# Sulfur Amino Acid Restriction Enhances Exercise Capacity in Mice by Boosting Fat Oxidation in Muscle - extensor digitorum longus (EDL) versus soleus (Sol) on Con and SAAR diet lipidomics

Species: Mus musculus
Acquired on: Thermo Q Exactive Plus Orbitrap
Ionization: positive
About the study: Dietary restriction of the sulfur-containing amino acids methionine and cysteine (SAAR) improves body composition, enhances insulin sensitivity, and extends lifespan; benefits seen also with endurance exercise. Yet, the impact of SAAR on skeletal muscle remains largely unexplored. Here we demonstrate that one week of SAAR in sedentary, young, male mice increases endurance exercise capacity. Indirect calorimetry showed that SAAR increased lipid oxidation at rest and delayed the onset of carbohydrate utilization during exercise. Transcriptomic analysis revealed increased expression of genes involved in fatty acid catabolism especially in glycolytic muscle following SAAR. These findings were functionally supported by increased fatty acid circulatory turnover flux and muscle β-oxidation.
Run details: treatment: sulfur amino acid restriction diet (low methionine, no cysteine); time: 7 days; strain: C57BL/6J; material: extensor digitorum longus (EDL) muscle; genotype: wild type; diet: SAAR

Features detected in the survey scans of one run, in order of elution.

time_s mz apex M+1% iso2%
405 460.254 8.6e5 - -
405 588.338 8.5e5 - -
405 812.464 8.4e5 - -
405 696.416 8.3e5 - -
405 444.259 8.2e5 - -
405 698.359 8.2e5 - -
405 652.390 8.2e5 - -
405 304.211 8.1e5 - -
405 777.387 7.9e5 - -
405 830.438 7.8e5 - -
405 724.411 7.7e5 - -
405 481.241 7.6e5 - -
405 814.443 7.6e5 - -
405 546.291 7.4e5 - -
405 441.248 7.4e5 - -
405 263.200 7.2e5 - -
405 613.319 7.2e5 - -
405 842.438 7.1e5 - -
405 289.180 7.0e5 - -
405 618.348 7.0e5 - -
405 476.249 7.0e5 - -
405 796.469 6.8e5 - -
405 367.248 6.8e5 - -
405 305.175 6.7e5 - -
405 720.416 6.7e5 - -
405 319.190 6.6e5 - -
405 685.340 6.6e5 - -
405 438.321 6.5e5 - -
405 550.286 6.4e5 - -
405 265.143 6.4e5 - -
405 423.198 6.3e5 - -
405 514.301 6.3e5 - -
405 383.206 6.2e5 - -
405 384.237 6.1e5 - -
405 900.480 6.1e5 - -
405 412.269 6.1e5 - -
405 407.204 6.0e5 - -
405 738.391 6.0e5 - -
405 794.453 6.0e5 - -
405 572.343 6.0e5 - -
405 676.390 5.9e5 - -
405 326.196 5.7e5 - -
405 796.433 5.7e5 - -
405 742.422 5.5e5 - -
405 664.353 5.4e5 - -
405 752.442 5.4e5 - -
405 708.416 5.3e5 - -
405 528.316 5.2e5 - -
405 706.401 5.2e5 - -
405 297.206 5.0e5 - -
406 488.322 1.7e6 - -
406 416.300 1.4e6 - -
406 504.317 1.4e6 - -
406 608.328 1.3e6 - -
406 425.253 1.0e6 - -
406 620.327 1.0e6 - -
406 756.401 1.0e6 - -
406 902.496 9.9e5 - -
406 349.201 9.1e5 - -
406 826.443 8.4e5 - -
406 440.300 8.0e5 - -
406 662.374 7.9e5 - -
406 365.232 7.4e5 - -
406 692.385 7.4e5 - -
406 528.353 6.3e5 - -
406 454.316 6.1e5 - -
406 512.322 6.0e5 - -
406 618.384 5.5e5 - -
406 602.353 5.4e5 - -
406 632.364 4.8e5 - -
408 645.309 1.7e6 29 -
408 369.227 1.5e6 - -
408 325.237 1.4e6 - -
408 446.311 1.2e6 - -
408 715.835 1.1e6 - -
408 309.206 1.1e6 - -
408 298.237 8.4e5 - -
408 616.463 7.8e5 - -
408 706.437 7.6e5 - -
408 542.369 6.6e5 - -
408 976.532 6.3e5 - -
408 437.272 5.8e5 - -
409 516.317 1.7e6 - -
409 456.295 1.4e6 - -
409 472.327 1.3e6 - -
409 682.364 1.3e6 - -
409 279.195 1.3e6 - -
409 516.353 1.1e6 - -
409 486.342 1.1e6 - -
409 430.316 1.0e6 - -
409 468.332 1.0e6 - -
409 412.342 9.9e5 - -
409 632.400 9.6e5 - -
409 624.323 8.8e5 - -
409 470.347 8.5e5 - -
409 316.248 7.9e5 - -
409 544.348 7.5e5 - -
409 810.448 6.9e5 - -
409 399.141 6.4e5 - -
409 530.369 6.2e5 - -
409 418.222 5.7e5 - -
410 320.206 1.5e6 - -
410 456.332 1.1e6 - -
410 444.332 8.6e5 - -
410 281.211 8.4e5 - -
410 255.122 6.2e5 - -
412 335.221 1.4e6 - -
412 722.432 1.2e6 - -
412 303.195 7.1e5 - -
412 514.374 5.1e5 - -
412 780.474 4.6e5 - -
412 410.275 4.5e5 - -
412 704.422 4.5e5 - -
413 267.195 1.2e6 - -
413 484.327 1.1e6 - -
413 674.505 6.3e5 - -
413 361.201 6.1e5 - -
413 512.358 4.8e5 - -
413 616.406 4.8e5 - -
413 933.405 4.6e5 - -
413 526.374 4.6e5 - -
413 518.369 4.0e5 - -
415 265.216 1.7e6 - -
415 272.128 1.2e6 - -
415 636.395 6.3e5 - -
415 634.416 5.2e5 - -
415 556.348 3.9e5 - -
415 944.507 3.8e5 - -
415 381.263 3.7e5 - -
415 688.426 3.5e5 - -
415 594.385 3.5e5 - -
416 828.459 1.2e6 48 -
416 558.364 1.0e6 - -
416 311.200 9.6e5 - -
416 546.364 7.9e5 - -
416 474.342 7.2e5 - -
416 269.174 7.2e5 - -
416 283.226 6.3e5 - -
416 884.485 5.5e5 - -
416 454.353 5.1e5 - -
416 620.401 4.9e5 - -
416 764.443 4.7e5 - -
416 533.352 4.6e5 - -
416 686.396 4.5e5 - -
416 646.416 4.2e5 - -
416 692.422 4.2e5 - -
416 623.383 4.2e5 - -
416 664.427 4.0e5 - -
416 540.390 3.9e5 - -
416 604.406 3.9e5 - -
416 739.431 3.7e5 - -
416 734.432 3.5e5 - -
416 586.395 3.3e5 - -
417 648.395 1.6e6 33 -
417 394.222 7.0e5 - -
417 305.303 4.6e5 - -
417 478.280 4.4e5 - -
417 736.448 4.2e5 - -
417 690.406 4.1e5 - -
417 780.438 3.8e5 - -
417 762.464 3.7e5 - -
417 812.428 3.3e5 - -
419 663.310 1.2e6 73 -
419 612.359 5.9e5 - -
419 574.395 4.8e5 - -
419 351.253 4.8e5 - -
419 378.248 4.0e5 - -
419 769.690 3.9e5 - -
419 694.438 3.4e5 - -
419 600.411 3.1e5 - -
420 428.337 7.5e5 - -
420 414.227 4.3e5 - -
420 489.225 4.2e5 - -
420 690.443 3.8e5 - -
420 255.159 3.2e5 - -
420 347.185 3.2e5 - -
422 383.279 8.8e5 - -
422 855.726 5.7e5 - -
422 351.300 4.7e5 - -
422 870.470 4.4e5 - -
422 827.048 4.4e5 153 -
422 355.248 3.8e5 - -
422 720.453 2.8e5 - -
423 456.368 7.6e5 - -
423 913.084 7.5e5 181 -
423 500.358 7.5e5 - -
423 884.406 7.0e5 123 -
423 477.336 5.6e5 - -
423 368.316 4.6e5 - -
423 482.384 4.5e5 - -
423 570.400 3.6e5 - -
423 852.496 3.5e5 - -
423 388.305 2.7e5 - -
423 548.379 2.7e5 - -
423 664.354 2.5e5 - -
424 970.442 1.1e6 155 -
424 458.181 1.1e6 24 -
424 941.763 1.0e6 130 -
424 732.547 6.8e5 - -
424 556.384 4.8e5 - -
